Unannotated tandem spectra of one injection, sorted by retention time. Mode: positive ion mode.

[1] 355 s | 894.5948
| m/z | rel. int. |
|---|---|
| 333.869 | 42 |
| 334.876 | 21 |
| 579.202 | 9 |
| 587.144 | 12 |
| 588.174 | 11 |
| 596.104 | 15 |
| 597.133 | 18 |
| 613.103 | 18 |
| 614.119 | 65 |
| 614.299 | 8 |
| 615.108 | 100 |
| 616.127 | 43 |
| 748.420 | 12 |
| 875.391 | 9 |

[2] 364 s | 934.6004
| m/z | rel. int. |
|---|---|
| 331.799 | 49 |
| 506.211 | 29 |
| 531.106 | 32 |
| 609.759 | 32 |
| 610.033 | 100 |
| 611.141 | 37 |
| 612.241 | 43 |
| 655.591 | 30 |
| 655.902 | 60 |
| 656.121 | 62 |
| 656.936 | 41 |
| 844.017 | 64 |
| 888.175 | 52 |
| 916.250 | 29 |

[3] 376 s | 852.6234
| m/z | rel. int. |
|---|---|
| 398.141 | 25 |
| 399.101 | 27 |
| 435.869 | 14 |
| 676.085 | 9 |
| 706.392 | 100 |
| 707.367 | 74 |
| 708.408 | 16 |
| 729.178 | 11 |
| 751.304 | 12 |
| 755.397 | 9 |
| 769.161 | 12 |
| 770.191 | 10 |
| 817.288 | 10 |
| 834.355 | 13 |

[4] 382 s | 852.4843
| m/z | rel. int. |
|---|---|
| 398.097 | 15 |
| 398.935 | 15 |
| 473.929 | 27 |
| 474.947 | 28 |
| 478.068 | 15 |
| 555.085 | 15 |
| 557.185 | 100 |
| 558.169 | 28 |
| 592.616 | 15 |
| 706.423 | 85 |
| 707.418 | 70 |
| 773.340 | 23 |
| 833.371 | 33 |
| 835.331 | 59 |

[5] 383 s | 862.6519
| m/z | rel. int. |
|---|---|
| 382.981 | 61 |
| 408.088 | 77 |
| 513.054 | 41 |
| 583.147 | 63 |
| 716.314 | 78 |
| 717.380 | 73 |
| 719.349 | 36 |
| 743.053 | 69 |
| 757.991 | 41 |
| 783.422 | 48 |
| 843.249 | 54 |
| 844.396 | 49 |
| 845.160 | 100 |
| 847.287 | 37 |

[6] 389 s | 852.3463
| m/z | rel. int. |
|---|---|
| 398.144 | 21 |
| 511.115 | 8 |
| 552.977 | 8 |
| 568.335 | 16 |
| 572.118 | 8 |
| 573.157 | 8 |
| 706.349 | 100 |
| 706.622 | 9 |
| 707.412 | 56 |
| 708.346 | 12 |
| 724.234 | 11 |
| 744.897 | 12 |
| 817.210 | 12 |
| 833.629 | 10 |

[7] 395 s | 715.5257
| m/z | rel. int. |
|---|---|
| 253.913 | 16 |
| 384.949 | 100 |
| 385.983 | 19 |
| 386.964 | 79 |
| 417.972 | 23 |
| 435.900 | 34 |
| 436.989 | 16 |
| 453.996 | 96 |
| 454.992 | 28 |
| 466.015 | 75 |
| 466.966 | 35 |
| 584.138 | 62 |
| 585.078 | 24 |
| 596.126 | 28 |

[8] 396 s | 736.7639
| m/z | rel. int. |
|---|---|
| 375.148 | 51 |
| 392.244 | 79 |
| 410.119 | 100 |
| 428.058 | 89 |
| 428.227 | 33 |
| 429.027 | 34 |
| 439.148 | 50 |
| 455.034 | 47 |
| 588.210 | 43 |
| 590.234 | 68 |
| 591.229 | 72 |
| 627.131 | 49 |
| 645.397 | 48 |
| 718.265 | 72 |

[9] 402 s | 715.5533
| m/z | rel. int. |
|---|---|
| 381.225 | 37 |
| 390.022 | 42 |
| 401.965 | 52 |
| 403.147 | 46 |
| 417.804 | 54 |
| 434.144 | 67 |
| 436.866 | 64 |
| 528.960 | 42 |
| 650.178 | 100 |
| 652.304 | 39 |
| 678.213 | 45 |
| 697.165 | 67 |
| 698.012 | 69 |
| 698.443 | 47 |

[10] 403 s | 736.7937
| m/z | rel. int. |
|---|---|
| 382.053 | 44 |
| 410.138 | 42 |
| 428.042 | 63 |
| 477.987 | 32 |
| 539.117 | 43 |
| 586.397 | 25 |
| 649.461 | 27 |
| 692.386 | 37 |
| 717.305 | 35 |
| 718.292 | 100 |
| 719.297 | 56 |
| 720.442 | 45 |
| 721.079 | 29 |
| 727.523 | 35 |

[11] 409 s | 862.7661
| m/z | rel. int. |
|---|---|
| 386.881 | 52 |
| 448.866 | 72 |
| 569.142 | 87 |
| 570.171 | 100 |
| 571.022 | 64 |
| 584.236 | 84 |
| 721.165 | 52 |
| 800.278 | 61 |
| 813.348 | 62 |
| 824.256 | 59 |
| 843.440 | 58 |
| 845.158 | 70 |
| 846.572 | 50 |
| 847.367 | 59 |

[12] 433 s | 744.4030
| m/z | rel. int. |
|---|---|
| 315.873 | 14 |
| 375.802 | 40 |
| 376.946 | 7 |
| 435.690 | 8 |
| 696.593 | 8 |
| 697.065 | 12 |
| 697.555 | 20 |
| 698.030 | 100 |
| 698.667 | 19 |
| 699.027 | 24 |
| 715.793 | 12 |
| 716.258 | 17 |
| 716.812 | 9 |
| 726.811 | 7 |

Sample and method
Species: Fungi
Mass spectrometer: amaZon X
Preparation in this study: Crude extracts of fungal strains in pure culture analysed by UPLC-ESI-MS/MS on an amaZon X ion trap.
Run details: method: UPLC-ESI-MS/MS, amaZon X; material: crude extract of pure fungal culture; setting: root endosphere isolate
Dataset: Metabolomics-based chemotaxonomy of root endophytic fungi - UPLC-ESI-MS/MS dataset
